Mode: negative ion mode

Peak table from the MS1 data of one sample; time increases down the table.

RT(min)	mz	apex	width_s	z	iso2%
7.44	126.932	3.0e0	4	-	-
7.45	145.931	1.6e1	9	-	-
7.46	155.869	4.1e0	5	-	-
7.48	118.933	1.4e1	6	-	-
7.48	352.844	8.3e0	5	-	-
7.49	137.009	4.2e1	14	-	-
7.49	102.949	3.2e1	16	-	-
7.49	178.979	1.3e1	7	-	-
7.49	136.896	8.9e0	5	-	-
7.50	114.934	9.9e0	15	-	-
7.50	144.917	9.5e0	3	-	-
7.50	190.931	7.1e0	4	-	-
7.50	458.162	6.1e0	3	-	-
7.53	589.361	1.4e1	6	-	-
7.53	263.878	3.0e0	4	-	-
7.54	125.872	1.7e1	7	-	-
7.55	164.840	7.1e0	3	-	-
7.56	174.876	1.4e1	5	-	-
7.56	134.893	1.3e1	9	-	-
7.56	129.865	4.1e0	4	-	-
7.57	125.877	1.9e1	5	-	-
7.57	197.809	5.1e0	4	-	-
7.57	169.891	5.1e0	4	-	-
7.58	112.986	9.1e0	9	-	-
7.58	603.330	8.8e0	3	-	-
7.59	206.971	2.4e1	8	-	-
7.59	329.230	1.8e1	7	-	-
7.59	178.852	4.1e0	6	-	-
7.61	173.871	1.6e1	12	-	-
7.61	145.934	1.2e1	4	-	-
7.61	217.862	1.2e1	7	-	-
7.61	180.853	6.5e0	5	-	-
7.62	429.814	4.1e0	5	-	-
7.63	135.902	1.2e1	7	-	-
7.63	352.862	6.1e0	4	-	-
7.63	677.136	5.1e0	6	-	-
7.64	187.854	9.1e0	5	-	-
7.64	115.922	4.5e1	13	-	-
7.64	143.986	4.1e0	3	-	-
7.65	103.920	1.6e1	7	-	-
7.65	165.906	7.1e0	7	-	-
7.66	145.927	1.4e1	4	-	-
7.68	144.926	1.1e1	5	-	-
7.69	101.936	9.1e0	5	-	-
7.69	190.865	5.1e0	6	-	-
7.69	152.907	5.1e0	6	-	-
7.70	127.872	2.2e1	7	-	-
7.70	170.872	4.1e0	3	-	-
7.70	125.876	1.9e1	18	-	-
7.70	162.984	1.6e1	11	-	-
7.71	100.934	2.6e1	3	-	-
7.73	190.925	9.1e0	8	-	-
7.75	125.926	1.0e1	9	-	-
7.76	102.950	2.9e1	6	-	-
7.76	174.881	1.3e1	3	-	-
7.76	172.869	5.1e0	5	-	-
7.77	100.928	1.6e1	6	-	-
7.78	563.098	8.5e0	2	-	-
7.78	122.897	5.1e0	5	-	-
7.82	100.933	2.1e1	13	-	-
7.84	134.990	1.2e1	4	-	-
7.84	207.834	9.9e0	3	-	-
7.85	469.783	7.1e0	4	-	-
7.86	103.919	1.3e1	8	-	-
7.86	562.085	1.7e1	7	-	-
7.88	174.874	1.3e1	9	-	-
7.88	123.903	7.1e0	3	-	-
7.88	141.871	5.1e0	7	-	-
7.89	563.101	2.1e1	6	-	-
7.89	114.934	1.1e1	6	-	-
7.89	162.834	9.6e0	5	-	-
7.92	125.871	2.0e1	8	-	-
7.92	127.870	1.8e1	6	-	-
7.92	162.982	1.2e1	13	-	-
7.92	235.924	6.1e0	7	-	-
7.93	272.792	5.1e0	6	-	-
7.94	141.871	5.1e0	7	-	-
7.95	117.929	2.4e1	22	-	-
7.95	135.903	9.1e0	8	-	-
7.95	101.930	9.1e0	6	-	-
7.97	137.010	4.5e1	17	-	-
7.97	102.949	3.1e1	22	-	-
7.97	134.987	1.1e1	9	-	-
7.97	126.881	6.7e0	3	-	-
7.97	379.799	5.1e0	4	-	-
7.99	518.106	9.9e0	4	-	-
8.00	206.970	1.9e1	7	-	-
8.01	117.925	2.1e1	4	-	-
8.01	103.923	1.8e1	4	-	-
8.01	146.941	1.8e1	4	-	-
8.02	217.869	1.1e1	3	-	-
8.02	215.871	8.1e0	4	-	-
8.02	565.077	4.1e0	5	-	-
8.03	145.930	1.6e1	8	-	-
8.03	146.935	1.7e1	7	-	-
8.03	144.922	1.3e1	4	-	-
8.03	225.898	4.1e0	7	-	-
8.04	563.108	4.3e1	12	-	-
8.04	135.897	6.1e0	3	-	-
8.06	183.019	1.4e1	3	-	-
